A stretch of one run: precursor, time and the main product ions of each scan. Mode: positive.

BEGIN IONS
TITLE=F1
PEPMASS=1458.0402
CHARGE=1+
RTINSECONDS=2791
678.5949 65
679.5457 122
680.4713 59
693.6368 35
704.5338 860
705.5139 38
718.5515 151
753.8501 48
754.5118 999
755.4539 27
768.5059 158
778.5404 88
779.5831 164
780.5620 165
793.6659 39
887.7129 39
937.6841 45
1398.9470 82
END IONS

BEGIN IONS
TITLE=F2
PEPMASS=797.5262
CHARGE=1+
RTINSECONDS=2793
124.9977 37
152.0234 37
184.0720 999
185.0753 156
186.0756 62
195.0024 65
204.9116 43
207.9971 38
210.1860 37
285.2208 72
313.2472 66
313.2759 54
339.2864 49
341.2450 109
341.3026 252
341.7667 33
360.2733 36
459.2436 239
601.8948 39
607.3040 42
625.5153 101
632.8499 44
778.5376 42
END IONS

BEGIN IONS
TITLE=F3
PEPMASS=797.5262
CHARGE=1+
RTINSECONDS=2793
184.0714 109
267.1936 27
313.1253 34
341.2658 91
369.2458 36
441.1846 21
457.1869 66
459.2306 213
461.2234 39
526.2988 23
583.4964 24
584.5074 74
590.6746 20
612.5861 49
625.5300 999
626.6222 20
643.5656 23
656.4905 38
700.6191 22
738.5642 33
765.5800 21
779.4930 145
780.5803 85
END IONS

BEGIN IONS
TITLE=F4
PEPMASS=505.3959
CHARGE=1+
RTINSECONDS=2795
149.1022 92
164.9910 103
175.1529 136
183.8197 477
209.0291 139
223.1153 188
239.1907 103
245.1812 241
276.1314 388
281.1483 505
283.0774 664
311.0526 155
332.2162 109
360.9073 100
370.3277 312
413.2887 332
417.2707 430
418.3960 423
424.3029 277
431.2325 287
443.3238 133
445.9605 273
447.2917 999
459.3943 192
460.4639 288
487.3532 868
488.2817 117
489.0939 147
END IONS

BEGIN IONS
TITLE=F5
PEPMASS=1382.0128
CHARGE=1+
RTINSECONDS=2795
678.4982 924
679.4585 29
692.5168 142
704.5300 999
705.3958 34
718.6422 159
861.5497 55
887.5730 73
1323.0287 60
END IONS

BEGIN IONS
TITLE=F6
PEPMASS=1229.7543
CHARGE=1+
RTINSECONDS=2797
426.9066 26
700.3719 45
704.5721 173
705.7226 27
706.6049 64
720.7072 39
729.6891 49
757.3477 25
759.4504 53
808.8580 114
863.5493 39
888.4821 54
896.5645 84
938.7589 999
941.2928 45
983.0179 37
1029.5573 26
1170.6755 31
1186.2058 40
1211.8247 52
END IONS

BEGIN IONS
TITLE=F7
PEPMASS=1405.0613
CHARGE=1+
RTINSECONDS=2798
701.5398 665
702.5146 23
704.5040 847
705.1050 33
715.6637 34
718.5023 96
887.5751 999
END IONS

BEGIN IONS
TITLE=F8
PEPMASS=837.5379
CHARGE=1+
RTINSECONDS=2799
184.0165 107
447.3548 43
568.3904 56
651.5888 100
652.5994 113
653.5671 999
697.6826 92
780.6462 27
806.7069 28
820.6542 116
END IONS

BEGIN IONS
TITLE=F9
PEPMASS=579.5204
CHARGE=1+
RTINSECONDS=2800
123.0251 73
135.0413 128
136.1371 160
137.1102 126
149.0101 74
150.0334 68
165.0787 82
166.1533 66
184.0974 72
222.2125 63
239.1559 433
240.1075 468
241.1466 223
247.1968 142
248.2531 172
249.2036 112
265.1705 677
266.1399 999
267.2581 467
321.2490 99
322.2932 206
323.2762 156
504.6042 69
505.5394 283
519.5555 61
523.3849 58
561.3723 154
562.3771 78
END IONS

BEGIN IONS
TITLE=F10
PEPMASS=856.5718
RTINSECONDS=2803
184.0031 395
185.0345 153
186.1380 21
207.9166 26
261.9962 75
387.3934 61
492.3593 35
525.3483 22
577.4656 20
592.7012 24
615.4874 28
628.3734 21
639.6500 101
671.4879 999
672.7518 32
710.4904 24
711.8157 37
713.4172 24
715.6803 97
758.7313 35
769.5703 253
770.5281 45
780.6545 21
784.6460 21
796.6763 35
797.5682 35
838.6671 149
839.5669 39
END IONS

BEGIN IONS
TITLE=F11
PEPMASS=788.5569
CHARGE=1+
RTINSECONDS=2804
184.0232 999
341.2803 26
342.3208 24
349.2085 22
450.3138 31
476.2933 28
477.3046 87
478.2752 122
504.3845 21
522.4299 23
531.2986 20
532.3339 24
577.5482 32
601.6007 95
602.5621 147
603.5267 726
605.5836 56
645.5572 72
646.5802 118
647.4849 855
652.5901 34
728.5327 40
729.4712 41
770.5149 87
771.5582 20
788.5582 117
END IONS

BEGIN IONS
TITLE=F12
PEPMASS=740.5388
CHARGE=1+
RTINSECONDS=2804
183.9908 674
184.8541 37
211.0906 39
265.2180 63
266.2307 31
285.3075 44
304.3112 43
364.2328 41
377.2607 108
467.5238 28
475.3511 35
503.2875 32
504.3530 22
554.6479 27
557.6389 24
568.5859 40
571.5487 150
598.2181 35
599.4977 999
600.1951 25
603.6101 28
604.6295 131
617.4719 177
679.6538 28
680.4907 31
681.4473 244
697.4585 25
722.6869 242
END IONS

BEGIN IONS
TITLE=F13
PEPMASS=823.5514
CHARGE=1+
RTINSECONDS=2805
184.1065 120
311.2230 27
341.3632 85
385.3523 68
478.2760 32
485.3436 27
487.2621 32
495.3919 26
497.4478 31
551.6338 23
552.6116 77
610.5215 34
637.5586 57
638.5375 999
639.4352 23
651.5276 80
682.8043 27
721.6351 25
725.6101 38
746.7329 52
764.6757 31
787.6545 22
791.6418 33
805.5875 312
806.5411 37
END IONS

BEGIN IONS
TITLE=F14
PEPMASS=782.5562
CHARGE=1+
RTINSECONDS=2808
184.0398 999
185.0114 249
186.0101 100
262.0089 59
551.5430 41
625.5344 84
641.5288 160
764.5669 72
END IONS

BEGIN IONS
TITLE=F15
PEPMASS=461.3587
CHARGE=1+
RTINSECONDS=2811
83.1001 128
85.1219 263
97.1060 26
99.1181 328
113.1383 27
141.0694 737
149.0222 79
155.1093 366
166.9921 25
289.0298 999
301.9948 30
303.1689 649
307.1652 541
321.2394 369
END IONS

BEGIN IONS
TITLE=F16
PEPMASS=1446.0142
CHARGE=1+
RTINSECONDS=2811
678.6470 84
679.6885 34
704.5779 612
706.5200 41
716.5751 30
718.4590 147
730.7355 25
740.5410 37
742.6628 999
744.8535 67
756.7563 62
877.4771 45
887.7773 106
927.0952 21
1074.6355 21
1341.8435 39
1387.3864 21
END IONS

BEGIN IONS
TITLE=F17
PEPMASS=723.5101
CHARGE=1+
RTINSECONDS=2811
95.0276 36
146.9805 142
166.9660 44
176.1667 41
184.0723 530
300.8375 52
308.7496 45
318.9841 45
330.0867 51
356.6559 42
362.6663 42
429.0145 45
430.1341 38
540.4724 999
543.6727 37
563.4116 38
664.4628 238
END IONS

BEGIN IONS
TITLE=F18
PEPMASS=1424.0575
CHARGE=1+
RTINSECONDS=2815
700.7279 81
702.7055 70
704.5873 460
708.8496 86
717.5667 41
718.6624 170
719.5828 31
720.6035 999
721.4229 165
734.8543 70
826.5232 32
853.9597 77
888.7609 58
902.6206 31
903.5514 62
1269.7963 33
1311.9989 32
END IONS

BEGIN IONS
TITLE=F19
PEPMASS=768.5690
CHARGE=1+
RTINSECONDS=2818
95.0851 67
97.1008 29
109.1007 49
123.1162 38
137.1317 21
184.0722 435
185.0757 84
186.0767 32
239.2354 98
313.2720 165
551.4999 999
END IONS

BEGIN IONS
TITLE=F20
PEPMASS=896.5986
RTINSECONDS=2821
183.9489 999
184.9890 272
186.0314 68
577.6058 21
585.4535 48
586.4529 44
712.5217 33
713.5129 21
838.6376 21
878.6193 149
END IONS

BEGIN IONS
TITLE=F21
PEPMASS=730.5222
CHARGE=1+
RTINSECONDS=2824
184.0099 999
185.0028 249
185.9867 105
END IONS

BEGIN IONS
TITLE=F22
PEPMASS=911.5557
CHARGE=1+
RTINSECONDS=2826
95.0854 72
125.9351 46
129.0695 46
183.1135 65
184.0722 611
185.1314 119
197.1307 63
199.1465 92
201.1618 52
209.1305 52
213.1616 123
225.1624 61
227.1783 115
267.2104 60
269.2248 212
283.2400 59
293.2256 397
311.2354 602
341.3036 999
349.2477 51
367.2618 924
385.2700 117
395.3148 91
465.5549 46
551.4792 98
595.5424 46
651.5307 659
669.5409 143
END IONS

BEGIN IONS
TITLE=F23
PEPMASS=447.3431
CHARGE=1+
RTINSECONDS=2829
85.0529 161
99.0632 122
141.0427 577
148.9324 104
289.0360 999
307.1173 255
429.4218 26
END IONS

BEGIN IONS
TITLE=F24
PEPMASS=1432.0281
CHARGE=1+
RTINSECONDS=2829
704.5243 880
705.3348 31
718.5903 131
728.5348 999
742.5676 137
813.8027 20
887.7296 69
911.6261 65
1373.0602 64
END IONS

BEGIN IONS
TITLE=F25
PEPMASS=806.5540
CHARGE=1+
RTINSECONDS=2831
183.9569 999
184.9780 198
186.1026 68
480.4020 38
589.5272 97
746.5468 26
788.5905 211
END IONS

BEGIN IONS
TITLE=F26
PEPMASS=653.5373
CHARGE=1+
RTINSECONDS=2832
155.0270 260
159.1002 189
161.0792 179
169.0677 325
173.0046 183
184.0869 514
185.0889 252
187.0913 239
200.1693 171
201.0831 206
202.1339 194
203.0960 263
214.1062 182
215.1439 194
228.1188 206
241.1345 205
253.2683 175
265.2253 268
311.1661 175
339.3163 285
341.3372 999
342.3232 929
343.2249 772
368.3253 193
371.2976 408
597.3710 317
635.4417 362
636.3849 185
END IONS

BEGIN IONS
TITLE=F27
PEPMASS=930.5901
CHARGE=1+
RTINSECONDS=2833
332.3220 163
337.4199 175
469.3695 603
470.3808 951
483.3315 763
484.4583 809
623.6846 141
625.5720 176
627.5294 160
651.6149 165
652.5215 150
653.4841 218
730.7186 163
745.6562 191
755.2736 177
757.5520 153
758.6881 247
779.7744 145
799.7003 169
816.8190 199
832.5852 134
856.7335 159
870.7769 124
872.6248 770
912.8027 999
913.6097 318
914.5748 179
930.5790 460
END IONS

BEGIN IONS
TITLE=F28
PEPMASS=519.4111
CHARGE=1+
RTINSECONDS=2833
141.0157 34
163.0579 40
210.2612 31
227.2649 27
235.1248 28
258.1601 28
267.1194 27
292.2122 26
297.0039 35
298.0985 31
349.2772 31
396.3281 44
407.2037 32
429.1192 30
437.2249 23
459.3467 84
460.3362 24
461.4778 40
462.5651 32
473.7179 37
474.4236 80
475.2058 22
483.3496 66
488.3589 25
491.4780 22
501.5446 999
502.3727 124
504.0520 21
END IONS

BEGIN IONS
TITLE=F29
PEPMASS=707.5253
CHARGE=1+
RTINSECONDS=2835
124.9993 33
184.0723 999
185.0758 351
186.0765 283
187.0800 39
END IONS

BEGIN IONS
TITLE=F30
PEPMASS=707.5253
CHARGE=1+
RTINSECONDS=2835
184.0041 999
185.0082 388
186.0145 296
187.0484 40
END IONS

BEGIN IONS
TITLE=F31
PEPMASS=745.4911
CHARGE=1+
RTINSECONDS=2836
95.0850 21
109.1006 20
176.9911 36
184.0721 406
185.0756 29
195.0015 999
239.2352 27
551.4995 211
573.4806 31
END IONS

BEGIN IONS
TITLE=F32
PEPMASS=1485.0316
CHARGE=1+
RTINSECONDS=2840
704.6753 477
705.5491 879
706.5663 458
718.5051 200
719.5867 105
720.6477 81
730.6613 68
731.8096 75
755.5691 159
756.3712 49
757.4458 55
761.5176 48
779.8308 142
780.5758 420
781.5941 999
782.5593 689
794.6642 144
795.6422 54
796.4956 92
878.5524 100
888.5245 63
889.6921 43
917.5760 60
934.4031 76
964.6702 58
981.7806 36
1172.1187 52
1427.1244 305
END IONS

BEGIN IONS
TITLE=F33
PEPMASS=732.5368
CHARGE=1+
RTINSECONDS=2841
184.0252 999
184.9961 264
186.0037 121
END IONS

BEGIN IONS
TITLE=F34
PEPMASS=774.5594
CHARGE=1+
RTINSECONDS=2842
183.9632 999
392.2810 38
496.3774 39
589.5011 687
633.4643 100
756.5355 582
757.5284 20
END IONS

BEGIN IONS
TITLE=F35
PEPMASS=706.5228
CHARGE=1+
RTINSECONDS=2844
124.9990 27
184.0720 999
185.0756 265
186.0762 109
END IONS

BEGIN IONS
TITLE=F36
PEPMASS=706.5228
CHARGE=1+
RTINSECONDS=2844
184.0194 999
185.0138 341
186.0093 141
END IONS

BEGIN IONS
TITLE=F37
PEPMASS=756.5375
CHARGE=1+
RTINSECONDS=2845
183.9871 999
184.9959 218
185.9702 100
615.5039 79
END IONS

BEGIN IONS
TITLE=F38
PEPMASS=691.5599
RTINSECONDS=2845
184.0721 999
185.0756 271
186.0763 122
END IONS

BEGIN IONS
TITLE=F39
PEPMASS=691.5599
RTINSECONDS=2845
184.0186 999
185.0161 340
185.9895 141
522.5095 30
567.5530 24
673.5657 165
END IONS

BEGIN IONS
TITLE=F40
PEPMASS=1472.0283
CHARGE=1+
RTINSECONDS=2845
510.2095 104
544.8756 84
692.6210 88
705.5146 422
706.6112 138
716.4880 113
720.5510 68
728.6151 100
729.6129 602
730.6821 480
742.6505 999
743.7084 325
744.6324 395
755.8110 98
756.6676 204
758.6808 119
766.7208 414
767.6700 195
780.5610 338
781.4674 144
782.7845 83
794.7194 365
913.7365 135
1189.7821 232
1215.8467 134
1229.7355 153
1306.0648 75
1413.1731 101
END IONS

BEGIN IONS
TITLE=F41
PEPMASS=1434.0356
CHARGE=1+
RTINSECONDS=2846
704.5338 941
705.4930 221
706.5013 132
718.6215 144
719.6290 38
728.5123 125
729.5170 222
730.5519 999
743.6249 33
744.6333 147
887.6595 51
913.6801 61
1375.0350 94
END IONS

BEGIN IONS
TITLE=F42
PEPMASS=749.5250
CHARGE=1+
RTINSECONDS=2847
183.9970 920
184.9309 98
389.4187 50
419.3922 26
422.3729 34
451.2108 27
489.4596 25
506.2919 43
511.2674 45
548.5096 31
564.5791 138
566.5852 55
567.5067 125
577.5458 685
578.6121 111
580.5220 42
607.5228 35
608.3851 105
609.6622 61
651.5668 99
661.4962 26
664.3251 26
677.8020 26
690.5271 362
691.4452 424
713.5546 126
731.4675 999
732.5795 166
END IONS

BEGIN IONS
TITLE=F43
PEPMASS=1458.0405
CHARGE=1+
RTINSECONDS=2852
704.5221 951
718.5186 143
728.5356 668
729.5459 112
730.5548 678
742.6497 107
744.6271 80
754.5187 999
755.5856 30
768.5638 141
887.5874 51
911.6892 46
913.7039 24
937.7661 51
1398.9398 114
END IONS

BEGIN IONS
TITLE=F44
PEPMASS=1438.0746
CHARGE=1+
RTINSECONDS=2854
496.3088 84
704.6734 247
705.5181 399
706.5455 999
707.6091 194
708.5378 224
710.3616 109
719.8772 184
720.6988 70
721.4993 199
730.9510 74
731.6605 747
732.4928 929
733.6097 902
734.7002 247
747.8476 63
793.5446 61
810.4969 104
816.5411 69
857.6226 67
888.5321 87
916.3679 157
930.7567 62
1350.9578 64
1377.7312 80
1378.4086 388
1379.2996 102
1419.8469 82
END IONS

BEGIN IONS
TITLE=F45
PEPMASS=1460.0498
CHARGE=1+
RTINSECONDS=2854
704.5294 66
705.5172 97
706.5751 61
728.5135 36
729.5455 89
730.5367 999
731.5382 93
732.5939 45
744.5280 167
754.5459 81
755.5632 132
756.6212 77
913.6859 56
1401.0815 45
END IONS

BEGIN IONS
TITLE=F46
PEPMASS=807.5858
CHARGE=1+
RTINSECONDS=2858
124.9992 66
184.0722 999
185.0758 129
186.0766 132
187.0802 23
262.0492 30
END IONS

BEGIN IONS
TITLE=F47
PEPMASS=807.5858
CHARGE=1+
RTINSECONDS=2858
184.0174 999
184.9873 244
186.0085 186
187.0919 27
231.0470 36
262.1149 58
387.3602 23
577.5488 449
578.4516 48
579.6288 25
609.6085 70
623.5433 252
636.5072 75
649.5789 28
651.6171 38
667.5625 100
678.4478 64
721.6711 21
749.5215 22
790.5164 276
END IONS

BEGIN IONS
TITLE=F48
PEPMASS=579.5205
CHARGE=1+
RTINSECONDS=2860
125.0726 93
136.0813 84
152.0990 76
165.1363 63
184.0216 999
221.1653 116
223.1901 63
239.2452 273
247.2861 99
248.2649 122
249.3033 116
265.2532 579
266.2757 580
267.2512 361
307.2104 61
322.3675 150
323.2722 144
355.2982 82
407.2580 107
464.7231 58
481.2513 218
482.3935 266
487.4091 73
505.6064 126
520.3176 123
522.7041 61
561.4095 476
562.4120 357
END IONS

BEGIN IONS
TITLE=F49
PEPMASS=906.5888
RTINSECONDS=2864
266.9349 205
281.0295 170
311.1336 146
314.2085 162
331.1029 220
355.0963 544
360.0591 140
429.1777 327
430.1324 303
465.3891 143
577.6217 625
578.7871 374
579.7379 780
611.6931 129
643.5774 192
646.6959 327
666.9335 261
721.6050 358
734.7400 197
735.4945 190
754.9291 160
765.7468 148
805.5312 149
845.3293 197
847.5698 136
848.4583 170
874.8077 156
888.6632 999
END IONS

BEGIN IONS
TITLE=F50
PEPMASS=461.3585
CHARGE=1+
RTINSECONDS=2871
85.0904 265
99.0906 271
113.0896 56
141.0487 696
149.0830 107
155.1025 538
289.1013 999
302.1806 38
303.2180 785
307.2412 307
321.1928 270
443.3058 27
END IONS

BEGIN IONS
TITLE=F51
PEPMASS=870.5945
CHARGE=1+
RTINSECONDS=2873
183.9731 999
341.3394 44
584.3683 55
610.4585 28
653.7025 24
685.6073 128
836.5549 25
852.5189 254
END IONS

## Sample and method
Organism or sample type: Mus musculus
Preparation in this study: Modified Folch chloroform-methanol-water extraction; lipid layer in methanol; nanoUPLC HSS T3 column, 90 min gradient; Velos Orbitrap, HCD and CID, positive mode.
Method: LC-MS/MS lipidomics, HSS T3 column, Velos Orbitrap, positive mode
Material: lung
Strain: C57BL/6J
Dataset: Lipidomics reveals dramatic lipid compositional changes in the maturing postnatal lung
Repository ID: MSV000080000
